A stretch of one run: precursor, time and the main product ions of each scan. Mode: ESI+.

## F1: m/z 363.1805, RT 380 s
DOMINANT (60-100%): 363.180
MAJOR (25-60%): 299.164; 327.159; 345.170
MINOR (5-25%): 145.101; 161.096; 215.107; 225.128; 243.138; 257.155; 271.133; 271.168; 281.154; 285.149; 299.128; 317.138; 317.176; 345.133

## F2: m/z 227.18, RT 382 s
DOMINANT (60-100%): 100.112
MAJOR (25-60%): 209.165; 227.177
TRACE (0-5%): 83.086; 107.086; 117.139; 121.101; 123.081; 139.087; 140.071; 149.096; 163.112; 167.107; 168.066; 181.121; 195.102; 209.119

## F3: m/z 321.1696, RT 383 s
DOMINANT (60-100%): 261.149; 303.159; 321.170
MAJOR (25-60%): 243.138; 257.153; 285.149
MINOR (5-25%): 107.085; 119.086; 157.101; 159.117; 171.117; 173.096; 173.132; 187.112; 201.091; 215.142; 275.165; 303.122

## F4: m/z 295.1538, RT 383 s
DOMINANT (60-100%): 217.123; 277.144; 295.154
MAJOR (25-60%): 107.085; 119.086; 121.101; 131.086; 133.101; 149.096; 157.101; 161.096; 171.117; 175.111; 189.128; 203.107; 231.138; 249.148; 259.132

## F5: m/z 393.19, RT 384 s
DOMINANT (60-100%): 375.182; 393.191
MAJOR (25-60%): 105.070; 157.101; 173.097; 203.107; 213.127; 227.107; 269.153; 311.164; 315.158; 329.141; 329.178; 333.172; 347.185; 357.170; 361.127; 375.141

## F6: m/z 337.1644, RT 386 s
DOMINANT (60-100%): 273.148; 319.154; 337.164
MAJOR (25-60%): 107.085; 119.086; 133.101; 145.101; 157.102; 159.117; 171.117; 173.096; 213.127; 231.137; 245.153; 255.139; 259.133; 291.159; 301.143

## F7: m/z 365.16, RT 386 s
DOMINANT (60-100%): 365.158
MAJOR (25-60%): 107.086; 159.117; 161.096; 171.117; 199.112; 213.128; 241.123; 255.139; 259.132; 287.128; 301.143; 301.180; 319.154; 329.138; 329.175; 347.150; 347.185

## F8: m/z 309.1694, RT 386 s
DOMINANT (60-100%): 309.169
MAJOR (25-60%): 95.049; 135.080; 145.101; 159.117; 161.096; 185.132; 189.091; 231.102; 245.154; 263.164; 273.149; 291.159
MINOR (5-25%): 119.085; 157.101; 203.107; 231.138; 291.123

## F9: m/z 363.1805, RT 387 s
DOMINANT (60-100%): 363.180
MAJOR (25-60%): 107.086; 157.101; 239.144; 285.148; 299.164; 317.175; 327.159; 345.169
MINOR (5-25%): 119.086; 133.102; 143.086; 145.101; 171.117; 211.112; 271.170; 281.153; 346.202

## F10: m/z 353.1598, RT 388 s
DOMINANT (60-100%): 317.175; 353.155
MAJOR (25-60%): 119.086; 145.101; 159.117; 171.117; 187.113; 191.107; 215.107; 243.138; 247.133; 257.118; 271.167; 275.128; 289.143; 307.154; 335.148; 335.186

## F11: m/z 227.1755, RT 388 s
DOMINANT (60-100%): 100.112
MAJOR (25-60%): 209.165; 227.177
TRACE (0-5%): 83.086; 107.085; 117.139; 121.101; 135.080; 139.087; 149.096; 167.106; 195.102; 209.122

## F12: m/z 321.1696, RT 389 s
DOMINANT (60-100%): 303.160; 321.169
MAJOR (25-60%): 243.138; 257.153; 275.165; 285.149
MINOR (5-25%): 119.085; 135.080; 145.101; 157.101; 159.117; 171.117; 173.096; 215.107; 215.143; 229.123; 261.148; 303.123

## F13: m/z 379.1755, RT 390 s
DOMINANT (60-100%): 379.174
MAJOR (25-60%): 199.113; 241.123; 255.139; 273.148; 283.107; 287.139; 297.148; 315.159; 333.171; 343.155; 347.153; 361.165
MINOR (5-25%): 107.086; 119.086; 183.116; 287.165; 301.143

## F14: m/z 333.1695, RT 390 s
DOMINANT (60-100%): 315.159; 333.170
MAJOR (25-60%): 157.102; 269.154; 287.164
MINOR (5-25%): 95.086; 105.070; 119.086; 185.133; 213.128; 227.144; 241.159; 255.138; 259.133; 273.150; 297.148; 315.122; 315.197

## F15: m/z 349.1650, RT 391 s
DOMINANT (60-100%): 349.164
MAJOR (25-60%): 257.154; 285.148; 303.160; 313.143; 331.154; 331.191
MINOR (5-25%): 145.101; 157.101; 159.117; 183.116; 187.112; 197.133; 211.112; 225.128; 243.139; 271.133; 313.175

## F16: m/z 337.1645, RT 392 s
DOMINANT (60-100%): 337.164
MAJOR (25-60%): 145.101; 171.117; 231.139; 245.153; 259.133; 273.148; 291.159; 301.143; 319.154
MINOR (5-25%): 121.101; 159.117; 175.112; 177.091; 189.091; 213.128; 227.143; 319.191

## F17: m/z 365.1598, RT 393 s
DOMINANT (60-100%): 365.157
MAJOR (25-60%): 119.086; 145.102; 199.111; 227.143; 241.124; 255.139; 259.133; 283.169; 287.128; 287.159; 301.144; 301.179; 319.156; 329.139; 329.175; 347.148; 347.186

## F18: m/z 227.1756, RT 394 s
DOMINANT (60-100%): 100.112
MAJOR (25-60%): 209.165; 227.177
TRACE (0-5%): 83.086; 86.060; 93.070; 95.086; 107.086; 117.139; 121.101; 123.081; 129.066; 139.087; 149.096; 166.160; 167.107; 209.121

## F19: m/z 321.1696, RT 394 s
DOMINANT (60-100%): 303.159; 321.169
MAJOR (25-60%): 109.065; 117.102; 157.101; 159.117; 171.117; 187.112; 215.108; 215.144; 229.122; 243.138; 253.228; 257.153; 275.165; 285.149
MINOR (5-25%): 119.086; 261.149

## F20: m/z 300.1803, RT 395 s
DOMINANT (60-100%): 283.154
MAJOR (25-60%): 223.133; 265.144
MINOR (5-25%): 107.086; 111.081; 113.060; 181.086; 181.122; 205.122; 207.102; 225.113; 247.133
TRACE (0-5%): 85.029; 123.080; 125.096; 153.091; 155.107; 163.112

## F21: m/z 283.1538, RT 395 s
DOMINANT (60-100%): 125.096
MINOR (5-25%): 105.070; 107.086; 111.080; 113.060; 119.086; 121.101; 123.080; 139.075; 163.112; 177.091; 181.086; 205.122; 219.138; 223.133; 225.113; 265.144; 283.154

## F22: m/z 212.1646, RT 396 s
DOMINANT (60-100%): 149.133; 166.159; 212.165
MAJOR (25-60%): 81.070; 83.086; 93.070
MINOR (5-25%): 95.086; 97.065; 100.076; 107.086; 109.101; 111.081; 121.101; 135.117; 159.117; 167.143; 184.170; 194.154

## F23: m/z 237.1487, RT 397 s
DOMINANT (60-100%): 237.149
MAJOR (25-60%): 159.117
MINOR (5-25%): 135.080; 163.075; 177.127; 181.086; 219.138
TRACE (0-5%): 93.070; 99.044; 107.086; 109.065; 121.065; 131.086; 133.101; 137.060; 149.096; 173.133; 177.091

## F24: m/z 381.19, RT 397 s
DOMINANT (60-100%): 381.192
MAJOR (25-60%): 107.085; 121.101; 145.101; 159.117; 173.096; 215.108; 243.139; 257.154; 299.164; 303.158; 317.175; 327.159; 345.170; 346.172; 363.143; 363.181; 364.184

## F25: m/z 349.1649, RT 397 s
DOMINANT (60-100%): 331.154; 349.164
MAJOR (25-60%): 243.138; 257.154; 285.148; 303.158; 331.190
MINOR (5-25%): 107.086; 119.086; 157.101; 171.117; 187.112; 229.123; 271.133; 285.185; 289.144; 313.143; 313.179

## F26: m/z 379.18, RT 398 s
DOMINANT (60-100%): 213.127; 255.139; 297.149; 315.159; 333.170; 343.154; 361.165
MAJOR (25-60%): 81.070; 95.086; 105.070; 171.117; 187.112; 241.122; 269.154; 273.149; 283.132; 301.141; 347.150

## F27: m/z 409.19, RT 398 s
DOMINANT (60-100%): 109.065; 119.086; 121.101; 133.101; 135.081; 145.101; 171.117; 229.123; 271.134; 285.148; 299.164; 313.144; 327.159; 345.170; 373.165; 377.160; 391.176; 392.178

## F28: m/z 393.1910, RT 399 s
DOMINANT (60-100%): 393.190
MAJOR (25-60%): 109.065; 157.102; 171.117; 213.128; 297.149; 301.143; 311.165; 315.159; 329.175; 347.185; 357.170; 375.181
MINOR (5-25%): 133.101; 135.080; 175.112; 255.139; 375.142

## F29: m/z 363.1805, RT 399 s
DOMINANT (60-100%): 363.180
MAJOR (25-60%): 299.164; 317.175; 327.159; 345.170
MINOR (5-25%): 107.086; 109.065; 119.086; 135.081; 157.102; 171.117; 215.108; 229.123; 239.143; 243.138; 257.154; 271.167; 320.137

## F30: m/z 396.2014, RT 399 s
DOMINANT (60-100%): 361.165; 379.176
MAJOR (25-60%): 301.143; 315.159; 333.170; 343.154; 396.204
MINOR (5-25%): 255.138; 269.154; 271.170; 273.149; 283.133; 287.164; 297.149; 319.153; 325.144; 347.150; 379.130

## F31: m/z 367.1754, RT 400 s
DOMINANT (60-100%): 229.123; 243.138; 289.143; 303.159; 331.155; 349.165; 367.173
MAJOR (25-60%): 109.065; 119.085; 133.102; 157.101; 187.112; 201.128; 257.154; 271.133; 285.149; 332.157; 350.166

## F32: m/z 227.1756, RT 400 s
DOMINANT (60-100%): 100.112
MAJOR (25-60%): 209.165; 227.176
MINOR (5-25%): 109.101
TRACE (0-5%): 83.086; 93.070; 107.086; 109.065; 117.139; 121.101; 123.080; 127.112; 133.101; 139.086; 149.096; 149.133; 169.086; 191.143

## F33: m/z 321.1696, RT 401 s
DOMINANT (60-100%): 303.159; 321.170
MAJOR (25-60%): 243.138; 257.154; 261.149; 275.164; 285.149
MINOR (5-25%): 105.070; 109.065; 133.101; 157.101; 159.117; 161.097; 171.117; 173.133; 201.127; 229.123; 303.123

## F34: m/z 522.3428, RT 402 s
DOMINANT (60-100%): 522.344
MAJOR (25-60%): 110.097; 504.333
MINOR (5-25%): 448.344; 486.322
TRACE (0-5%): 91.054; 93.070; 95.049; 95.085; 107.086; 109.065; 119.086; 133.101; 145.102; 430.335; 441.190; 451.175; 490.324

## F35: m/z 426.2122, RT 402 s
DOMINANT (60-100%): 408.231
MINOR (5-25%): 313.143; 327.160; 331.155; 345.170; 359.151; 363.181; 373.164; 377.159; 391.174; 409.189
TRACE (0-5%): 119.086; 133.101; 285.149; 299.163; 317.138; 355.153; 391.214

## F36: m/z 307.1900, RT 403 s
DOMINANT (60-100%): 83.049; 109.065; 151.112; 187.112; 289.144; 289.180; 307.190
MAJOR (25-60%): 95.086; 107.086; 119.086; 123.080; 133.101; 145.101; 151.076; 159.117; 243.138; 261.149; 271.169

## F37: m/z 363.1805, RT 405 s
DOMINANT (60-100%): 345.170; 363.180
MAJOR (25-60%): 285.148; 299.164; 317.175; 327.159
MINOR (5-25%): 109.065; 119.086; 157.101; 171.117; 183.117; 197.133; 225.128; 229.123; 257.155; 271.170; 281.153; 303.159

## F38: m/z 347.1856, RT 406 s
DOMINANT (60-100%): 329.175; 347.186
MAJOR (25-60%): 157.101; 173.133; 187.112; 199.112; 201.127; 227.107; 229.123; 241.159; 269.154; 283.169; 287.164; 301.180; 311.164
MINOR (5-25%): 175.111; 185.133; 301.144

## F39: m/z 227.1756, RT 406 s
DOMINANT (60-100%): 100.112
MAJOR (25-60%): 209.165; 227.176
TRACE (0-5%): 81.070; 83.086; 93.070; 95.086; 107.086; 117.139; 121.101; 135.081; 139.087; 149.096; 167.107; 195.102; 209.122

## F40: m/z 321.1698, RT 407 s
DOMINANT (60-100%): 303.159; 321.170
MAJOR (25-60%): 107.086; 119.086; 145.101; 157.101; 159.117; 171.117; 173.133; 187.112; 201.128; 215.143; 229.159; 243.138; 257.154; 275.164; 285.149
MINOR (5-25%): 109.065

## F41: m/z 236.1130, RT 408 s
DOMINANT (60-100%): 159.065; 195.114
TRACE (0-5%): 105.070; 117.054; 125.036; 139.052; 153.068; 162.091; 176.107; 177.104; 190.122; 218.123

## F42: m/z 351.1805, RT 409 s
DOMINANT (60-100%): 315.159; 333.169; 351.179
MAJOR (25-60%): 119.086; 121.101; 123.081; 145.101; 159.117; 171.117; 187.112; 213.128; 227.143; 231.138; 245.154; 255.138; 269.153; 273.148; 287.164

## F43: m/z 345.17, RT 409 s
DOMINANT (60-100%): 327.159; 345.169
MAJOR (25-60%): 285.148
MINOR (5-25%): 119.086; 145.101; 147.080; 157.101; 159.117; 173.096; 175.112; 187.112; 199.112; 225.128; 253.159; 267.138; 281.154; 299.164; 309.148

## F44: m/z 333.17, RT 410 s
DOMINANT (60-100%): 333.169
MAJOR (25-60%): 157.101; 171.116; 269.153; 287.164; 297.148; 315.158; 315.196
MINOR (5-25%): 105.070; 107.085; 119.086; 145.101; 161.096; 213.128; 227.107; 227.142; 255.138; 273.149

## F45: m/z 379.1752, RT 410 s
DOMINANT (60-100%): 379.173
MAJOR (25-60%): 157.101; 171.116; 255.137; 269.154; 315.159; 333.169; 343.154; 361.165; 362.167
MINOR (5-25%): 135.080; 187.112; 273.149; 283.133; 297.148; 301.143; 319.155; 343.190

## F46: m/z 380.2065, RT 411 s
DOMINANT (60-100%): 345.170; 363.180
MAJOR (25-60%): 299.163; 317.175; 327.159
MINOR (5-25%): 239.143; 255.138; 257.154; 267.137; 271.169; 281.153; 285.148; 301.143; 303.159; 319.154; 327.195; 345.133; 363.142

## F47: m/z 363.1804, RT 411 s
DOMINANT (60-100%): 363.179
MAJOR (25-60%): 299.163; 317.175; 345.170
MINOR (5-25%): 107.085; 119.086; 133.101; 145.101; 157.101; 161.096; 185.096; 211.112; 225.128; 257.153; 271.169; 285.149; 303.160; 327.159

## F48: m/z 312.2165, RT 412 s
DOMINANT (60-100%): 149.133; 294.206
MAJOR (25-60%): 184.170; 266.211
MINOR (5-25%): 81.070; 93.070; 97.065; 107.086; 120.089; 121.101; 167.143; 250.217; 276.195; 295.154
TRACE (0-5%): 109.101; 111.044; 249.149; 277.143

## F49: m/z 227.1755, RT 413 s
DOMINANT (60-100%): 100.112
MAJOR (25-60%): 209.165; 227.176
TRACE (0-5%): 83.086; 107.085; 117.139; 121.101; 123.080; 135.080; 139.087; 149.096; 167.107

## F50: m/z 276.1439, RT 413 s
DOMINANT (60-100%): 155.070
MAJOR (25-60%): 259.117
MINOR (5-25%): 87.044; 173.081; 241.107; 276.143
TRACE (0-5%): 81.070; 95.049; 136.076; 152.070; 183.102; 191.092; 216.104; 230.125; 244.095; 248.126; 258.115; 258.152

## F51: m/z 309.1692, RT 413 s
DOMINANT (60-100%): 309.168
MAJOR (25-60%): 291.159
MINOR (5-25%): 111.081; 133.102; 145.101; 157.101; 161.096; 171.117; 189.090; 189.127; 203.106; 217.123; 231.138; 245.153; 249.148; 263.164; 273.148; 277.143

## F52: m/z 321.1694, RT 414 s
DOMINANT (60-100%): 321.169
MAJOR (25-60%): 257.154; 275.164; 285.148; 303.159
MINOR (5-25%): 107.086; 145.101; 157.101; 159.117; 171.117; 173.096; 173.133; 197.133; 201.128; 215.144; 229.123; 243.138; 261.148

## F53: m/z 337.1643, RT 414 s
DOMINANT (60-100%): 319.154; 337.164
MAJOR (25-60%): 93.070; 107.086; 123.081; 131.086; 133.101; 145.101; 157.101; 171.117; 199.111; 213.128; 217.123; 231.138; 259.133; 273.148; 291.159; 301.143

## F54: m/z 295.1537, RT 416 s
DOMINANT (60-100%): 231.138; 277.143; 295.153
MAJOR (25-60%): 119.086; 121.101; 133.101; 145.101; 147.117; 161.096; 171.117; 173.096; 175.111; 189.127; 191.106; 217.123; 235.132; 249.148; 259.132

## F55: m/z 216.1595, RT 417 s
DOMINANT (60-100%): 86.097; 128.107; 170.118
MINOR (5-25%): 174.149
TRACE (0-5%): 86.060; 216.159

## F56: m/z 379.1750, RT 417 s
DOMINANT (60-100%): 379.172
MAJOR (25-60%): 145.101; 255.138; 297.147; 315.159; 333.171; 343.154; 361.163; 361.204
MINOR (5-25%): 109.065; 119.086; 161.096; 187.112; 203.107; 213.127; 283.132; 301.144; 343.191

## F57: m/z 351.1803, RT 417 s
DOMINANT (60-100%): 287.164; 333.169; 351.179
MAJOR (25-60%): 107.085; 109.065; 119.086; 133.101; 157.101; 217.122; 241.123; 245.154; 259.132; 273.148; 287.129; 305.174; 315.159; 315.195; 333.206

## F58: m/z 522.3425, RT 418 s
DOMINANT (60-100%): 522.343
MAJOR (25-60%): 110.096
MINOR (5-25%): 416.316; 434.327; 486.321; 504.332
TRACE (0-5%): 81.034; 81.070; 82.065; 91.054; 93.070; 95.085; 105.070; 109.065; 135.081; 150.128; 151.076; 165.092

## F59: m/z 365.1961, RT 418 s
DOMINANT (60-100%): 347.185; 365.196
MAJOR (25-60%): 93.070; 95.085; 107.085; 109.065; 145.101; 157.101; 227.107; 241.122; 255.138; 259.132; 269.152; 283.169; 301.143; 301.179; 329.175; 347.149

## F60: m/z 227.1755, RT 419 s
DOMINANT (60-100%): 100.112
MAJOR (25-60%): 209.165; 227.176
TRACE (0-5%): 83.086; 93.070; 107.085; 117.139; 121.101; 139.087; 149.096; 167.107; 177.091; 195.102

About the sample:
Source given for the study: environmental samples
Acquired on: Q Exactive
Preparation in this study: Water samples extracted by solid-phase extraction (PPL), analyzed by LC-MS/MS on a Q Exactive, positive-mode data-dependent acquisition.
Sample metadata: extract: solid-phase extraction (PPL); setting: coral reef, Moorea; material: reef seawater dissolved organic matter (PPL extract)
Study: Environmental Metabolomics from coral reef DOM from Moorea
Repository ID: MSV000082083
